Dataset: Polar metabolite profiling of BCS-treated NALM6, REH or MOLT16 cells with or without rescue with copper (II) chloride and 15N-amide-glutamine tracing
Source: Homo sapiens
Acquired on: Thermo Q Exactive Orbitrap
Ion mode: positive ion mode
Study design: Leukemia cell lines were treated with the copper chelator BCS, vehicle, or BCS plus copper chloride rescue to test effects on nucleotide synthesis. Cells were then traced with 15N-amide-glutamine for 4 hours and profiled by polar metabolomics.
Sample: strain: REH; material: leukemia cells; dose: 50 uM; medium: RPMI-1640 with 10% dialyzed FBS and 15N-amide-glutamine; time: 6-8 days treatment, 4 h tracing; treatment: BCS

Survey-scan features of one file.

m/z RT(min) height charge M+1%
124.095 7.63 2.4e5 - -
111.079 7.63 1.8e5 - -
125.093 7.63 1.7e5 - -
175.098 7.63 9.4e4 - -
97.064 7.66 2.4e5 - -
96.056 7.66 1.9e5 - -
98.075 7.66 1.6e5 - -
154.990 7.66 1.5e5 - -
201.051 7.68 9.6e5 - -
153.066 7.68 4.0e5 - -
232.129 7.68 1.6e5 - -
198.077 7.68 1.2e5 - -
172.080 7.68 1.2e5 - -
209.049 7.68 1.1e5 - -
208.103 7.68 1.0e5 - -
420.318 7.68 9.6e4 - -
361.123 7.68 8.4e4 - -
73.076 7.71 2.4e5 - -
102.066 7.71 2.0e5 - -
130.061 7.71 1.3e5 - -
72.081 7.71 1.1e5 - -
126.088 7.71 8.5e4 - -
371.070 7.71 8.1e4 - -
97.076 7.73 5.5e5 - -
145.100 7.73 4.7e5 - -
180.125 7.73 1.2e5 - -
102.128 7.73 9.7e4 - -
447.973 7.73 7.5e4 - -
224.059 7.76 1.7e5 - -
302.086 7.76 1.3e5 - -
124.076 7.76 1.1e5 - -
158.165 7.76 8.3e4 - -
251.185 7.76 7.6e4 - -
76.039 7.78 3.0e5 - -
101.035 7.78 1.6e5 - -
160.133 7.81 6.3e5 - -
286.054 7.81 1.5e5 - -
307.065 7.83 6.6e5 - -
318.078 7.83 2.7e5 - -
231.030 7.83 1.6e5 - -
400.097 7.83 1.3e5 - -
302.135 7.83 8.8e4 - -
329.047 7.83 8.0e4 - -
327.102 7.86 6.4e5 - -
225.072 7.86 5.2e5 - -
122.081 7.86 4.8e5 - -
104.071 7.86 4.6e5 - -
236.014 7.86 3.1e5 - -
275.106 7.86 3.0e5 - -
124.100 7.86 3.0e5 - -
89.035 7.86 2.4e5 - -
246.001 7.86 2.0e5 - -
302.242 7.86 1.2e5 - -
426.124 7.86 1.1e5 - -
124.072 7.86 1.1e5 - -
138.076 7.86 1.0e5 - -
415.155 7.86 9.7e4 - -
119.082 7.93 6.0e5 - -
288.070 7.93 1.1e5 - -
200.056 7.93 1.0e5 - -
390.102 7.93 1.0e5 - -
199.145 7.93 9.5e4 - -
308.096 7.93 9.1e4 - -
327.007 7.93 9.0e4 - -
341.144 7.96 9.5e5 1 15
173.092 7.96 5.7e5 - -
230.113 7.96 4.7e5 - -
147.029 7.96 4.6e5 - -
168.077 7.96 4.5e5 - -
359.107 7.96 4.1e5 - -
144.066 7.96 3.6e5 - -
162.040 7.96 3.1e5 - -
252.107 7.96 3.0e5 - -
139.123 7.96 2.7e5 - -
347.107 7.96 2.1e5 - -
289.054 7.96 2.1e5 - -
299.086 7.96 1.6e5 - -
128.144 7.96 1.6e5 - -
316.112 7.96 1.6e5 - -
212.056 7.96 1.5e5 - -
209.104 7.96 1.5e5 - -
407.127 7.96 1.4e5 - -
195.088 7.96 1.4e5 - -
168.069 7.96 1.3e5 - -
123.092 7.96 1.2e5 - -
518.257 7.96 1.2e5 - -
193.109 7.96 1.1e5 - -
233.113 7.96 1.1e5 - -
379.086 7.96 1.1e5 - -
138.092 7.96 9.6e4 - -
308.068 7.96 9.3e4 - -
189.196 7.96 9.0e4 - -
191.038 7.96 8.7e4 - -
319.093 7.96 8.6e4 - -
176.056 7.96 7.7e4 - -
746.604 7.96 7.7e4 - -
362.085 7.98 1.9e5 - -
198.089 7.98 1.1e5 - -
296.071 7.98 8.1e4 - -
205.191 7.98 7.9e4 - -
74.097 8.03 7.6e5 - -
201.087 8.03 6.4e5 - -
292.113 8.03 5.6e5 - -
104.071 8.03 4.2e5 - -
364.097 8.03 2.9e5 - -
215.103 8.03 2.3e5 - -
418.960 8.03 1.7e5 - -
220.119 8.03 1.5e5 - -
186.088 8.03 1.4e5 - -
147.077 8.03 1.2e5 - -
185.104 8.03 9.8e4 - -
168.012 8.05 8.1e5 - -
166.109 8.05 7.2e5 - -
167.093 8.05 7.0e5 - -
154.050 8.05 3.5e5 - -
197.104 8.05 3.4e5 - -
136.040 8.05 3.3e5 - -
179.082 8.05 2.4e5 - -
165.066 8.05 1.2e5 - -
331.112 8.05 7.7e4 - -
261.107 8.08 7.9e5 - -
525.147 8.08 1.5e5 - -
220.101 8.08 8.6e4 - -
149.027 8.10 6.4e5 - -
351.042 8.10 4.7e5 - -
810.130 8.10 4.0e5 - -
348.091 8.10 2.1e5 - -
135.081 8.10 2.1e5 - -
346.086 8.10 2.0e5 - -
245.126 8.10 1.6e5 - -
141.085 8.10 1.4e5 - -
98.075 8.10 1.4e5 - -
318.128 8.10 1.4e5 - -
124.100 8.10 1.1e5 - -
247.128 8.10 1.0e5 - -
85.040 8.13 1.0e6 - -
139.074 8.13 9.2e5 - -
111.067 8.13 4.8e5 - -
114.066 8.13 4.5e5 - -
112.051 8.13 3.5e5 - -
97.064 8.13 3.1e5 - -
403.096 8.13 2.6e5 - -
203.055 8.13 2.3e5 - -
152.034 8.13 1.5e5 - -
96.068 8.13 1.4e5 - -
163.112 8.13 1.1e5 - -
307.039 8.15 1.6e5 - -
123.041 8.15 1.4e5 - -
164.067 8.15 1.2e5 - -
172.067 8.18 8.2e5 - -
203.077 8.18 4.8e5 - -
203.075 8.18 2.9e5 - -
203.143 8.18 1.8e5 - -
133.061 8.18 1.4e5 - -
121.064 8.18 1.2e5 - -
87.092 8.20 7.7e5 - -
75.055 8.20 2.2e5 - -
214.071 8.23 9.8e5 - -
186.076 8.23 9.3e5 - -
123.055 8.23 8.5e5 - -
140.071 8.23 5.4e5 - -
230.065 8.23 5.3e5 - -
149.035 8.23 4.9e5 - -
271.092 8.23 4.9e5 - -
377.118 8.23 4.8e5 - -
174.076 8.23 4.8e5 - -
169.061 8.23 4.6e5 - -
307.125 8.23 4.4e5 - -
216.050 8.23 4.4e5 - -
204.064 8.23 4.3e5 - -
243.097 8.23 2.9e5 - -
186.053 8.23 2.6e5 - -
145.099 8.23 2.2e5 - -
375.082 8.23 2.1e5 - -
109.040 8.23 2.1e5 - -
280.115 8.23 2.1e5 - -
279.118 8.23 1.8e5 - -
243.047 8.23 1.8e5 - -
130.159 8.23 1.8e5 - -
261.079 8.23 1.6e5 - -
158.081 8.23 1.4e5 - -
415.097 8.23 1.3e5 - -
228.098 8.23 1.3e5 - -
150.128 8.23 1.2e5 - -
135.080 8.25 1.5e5 - -
124.100 8.27 1.9e5 - -
353.086 8.27 1.3e5 - -
88.039 8.27 1.3e5 - -
147.092 8.27 1.1e5 - -
186.088 8.27 1.1e5 - -
160.061 8.30 7.4e5 - -
123.079 8.30 5.6e5 - -
354.082 8.30 5.3e5 - -
300.993 8.30 4.2e5 - -
328.112 8.30 4.1e5 - -
326.088 8.30 3.9e5 - -
295.112 8.30 3.2e5 - -
227.102 8.30 2.9e5 - -
331.043 8.30 2.6e5 - -
262.102 8.30 2.5e5 - -
359.038 8.30 2.1e5 - -
269.039 8.30 2.0e5 - -
431.093 8.30 1.3e5 - -
325.091 8.30 9.7e4 - -
196.120 8.32 7.5e5 - -
139.074 8.32 6.9e5 - -
199.072 8.32 4.7e5 - -
298.092 8.32 4.4e5 - -
472.109 8.32 4.3e5 - -
202.109 8.32 3.9e5 - -
303.048 8.32 3.3e5 - -
305.000 8.32 3.1e5 - -
72.068 8.32 2.8e5 - -
438.100 8.32 2.7e5 - -
181.061 8.32 2.6e5 - -
99.068 8.32 2.5e5 - -
332.107 8.32 2.4e5 - -
192.039 8.32 2.4e5 - -
500.105 8.32 2.3e5 - -
264.107 8.32 1.8e5 - -
231.110 8.32 1.6e5 - -
151.050 8.32 1.5e5 - -
421.334 8.32 1.4e5 - -
313.102 8.32 1.4e5 - -
376.133 8.32 1.2e5 - -
227.183 8.40 2.0e5 - -
788.610 8.40 1.5e5 - -
177.051 8.40 1.3e5 - -
193.047 8.42 1.8e5 - -
235.092 8.45 9.3e5 - -
666.131 8.45 7.0e5 - -
430.090 8.45 6.4e5 - -
190.071 8.45 6.4e5 - -
304.113 8.45 6.0e5 - -
234.097 8.45 5.1e5 - -
319.123 8.45 4.4e5 - -
253.104 8.45 4.1e5 - -
322.105 8.45 4.0e5 - -
320.096 8.45 3.0e5 - -
291.081 8.45 2.6e5 - -
760.578 8.45 2.6e5 - -
332.060 8.45 2.6e5 - -
126.055 8.45 2.5e5 - -
241.082 8.45 2.5e5 - -
290.086 8.45 2.5e5 - -
171.040 8.45 2.5e5 - -
269.076 8.45 2.3e5 - -
550.117 8.45 2.3e5 - -
247.139 8.45 2.3e5 - -
383.092 8.45 2.2e5 - -
335.107 8.45 2.2e5 - -
301.102 8.45 2.1e5 - -
397.072 8.45 2.0e5 - -
174.088 8.45 1.9e5 - -
72.044 8.45 1.8e5 - -
160.024 8.45 1.7e5 - -
373.122 8.45 1.7e5 - -
378.102 8.45 1.6e5 - -
346.123 8.45 1.5e5 - -
380.118 8.45 1.5e5 - -
285.093 8.45 1.5e5 - -
279.090 8.45 1.5e5 - -
306.013 8.45 1.1e5 - -
166.091 8.47 9.6e5 - -
236.076 8.47 8.4e5 - -
248.076 8.47 7.9e5 - -
142.050 8.47 7.9e5 - -
327.128 8.47 7.6e5 - -
305.097 8.47 5.8e5 - -
261.071 8.47 5.8e5 - -
381.052 8.47 5.5e5 - -
288.070 8.47 5.1e5 - -
302.097 8.47 5.1e5 - -
246.060 8.47 4.7e5 - -
258.060 8.47 4.5e5 - -
172.061 8.47 4.3e5 - -
216.087 8.47 4.3e5 - -
315.080 8.47 4.1e5 - -
204.050 8.47 4.0e5 - -
218.066 8.47 3.9e5 - -
333.092 8.47 3.7e5 - -
563.109 8.47 3.6e5 - -
140.034 8.47 3.5e5 - -
285.071 8.47 3.4e5 - -
399.086 8.47 3.1e5 - -
415.079 8.47 3.0e5 - -
175.043 8.47 3.0e5 - -
193.048 8.47 3.0e5 - -
246.000 8.47 2.8e5 - -
433.090 8.47 2.7e5 - -
410.082 8.47 2.6e5 - -
336.072 8.47 2.5e5 - -
234.077 8.47 2.3e5 - -
135.081 8.47 2.1e5 - -
234.061 8.47 2.0e5 - -
463.118 8.47 2.0e5 - -
299.086 8.47 2.0e5 - -
344.057 8.47 1.8e5 - -
401.213 8.47 1.8e5 - -
211.071 8.47 1.5e5 - -
387.102 8.47 1.5e5 - -
454.118 8.47 1.5e5 - -
163.072 8.47 1.5e5 - -
349.075 8.47 1.3e5 - -
182.045 8.47 1.3e5 - -
337.075 8.47 1.2e5 - -
209.049 8.47 1.1e5 - -
303.117 8.47 9.9e4 - -
84.044 8.52 9.7e5 - -
164.056 8.52 9.5e5 - -
225.072 8.52 8.2e5 - -
90.055 8.52 4.6e5 - -
118.050 8.52 4.0e5 - -
180.087 8.52 4.0e5 - -
195.062 8.52 3.4e5 - -
223.092 8.52 3.2e5 - -
188.056 8.52 3.0e5 - -
100.039 8.52 2.4e5 - -
228.062 8.52 2.3e5 - -
129.018 8.55 3.3e5 - -
308.077 8.55 2.5e5 - -
85.028 8.55 1.8e5 - -
124.083 8.57 6.3e5 - -
266.086 8.59 9.4e5 - -
206.066 8.59 7.9e5 - -
146.045 8.59 7.0e5 - -
318.080 8.59 6.3e5 - -
346.056 8.59 5.7e5 - -
444.056 8.59 5.4e5 - -
364.067 8.59 5.3e5 - -
316.063 8.59 5.3e5 - -
306.081 8.59 4.6e5 - -
184.024 8.59 4.2e5 - -
176.056 8.59 4.1e5 - -
499.057 8.59 4.0e5 - -
448.049 8.59 3.9e5 - -
464.083 8.59 3.8e5 - -
291.051 8.59 3.5e5 - -
337.030 8.59 3.3e5 - -
291.068 8.59 2.8e5 - -
231.030 8.59 2.7e5 - -
274.091 8.59 2.7e5 - -
292.065 8.59 2.6e5 - -
433.107 8.59 2.6e5 - -
143.056 8.59 2.6e5 - -
144.029 8.59 2.6e5 - -
289.053 8.59 2.4e5 - -
295.084 8.59 2.4e5 - -
354.101 8.59 2.0e5 - -
339.101 8.59 1.4e5 - -
446.052 8.62 5.0e5 - -
116.082 8.62 1.6e5 - -
340.045 8.64 9.5e5 - -
220.081 8.64 8.7e5 - -
141.066 8.64 8.7e5 - -
161.092 8.64 8.4e5 - -
139.050 8.64 8.1e5 - -
321.091 8.64 7.9e5 - -
354.082 8.64 7.8e5 - -
245.076 8.64 7.8e5 - -
206.102 8.64 7.7e5 - -
173.092 8.64 7.7e5 - -
183.077 8.64 7.3e5 - -
189.087 8.64 7.3e5 - -
265.102 8.64 7.2e5 - -
143.082 8.64 7.1e5 - -
262.091 8.64 7.1e5 - -
175.072 8.64 6.8e5 - -
122.085 8.64 6.8e5 - -
171.077 8.64 6.7e5 - -
126.066 8.64 6.3e5 - -
336.052 8.64 6.3e5 - -
215.103 8.64 6.1e5 - -
213.087 8.64 6.1e5 - -
157.061 8.64 5.8e5 - -
147.077 8.64 5.7e5 - -
154.098 8.64 5.6e5 - -
719.054 8.64 5.6e5 - -
364.097 8.64 5.5e5 - -
382.077 8.64 5.4e5 - -
151.098 8.64 5.1e5 - -
149.071 8.64 5.1e5 - -
227.066 8.64 5.0e5 - -
127.087 8.64 4.7e5 - -
286.102 8.64 4.4e5 - -
153.066 8.64 4.4e5 - -
273.071 8.64 4.4e5 - -
230.113 8.64 4.3e5 - -
195.077 8.64 4.0e5 - -
217.045 8.64 3.9e5 - -
239.139 8.64 3.9e5 - -
337.087 8.64 3.9e5 - -
137.071 8.64 3.8e5 - -
165.078 8.64 3.6e5 - -
234.072 8.64 3.6e5 - -
131.082 8.64 3.5e5 - -
169.061 8.64 3.5e5 - -
169.109 8.64 3.5e5 - -
170.093 8.64 3.5e5 - -
184.108 8.64 3.5e5 - -
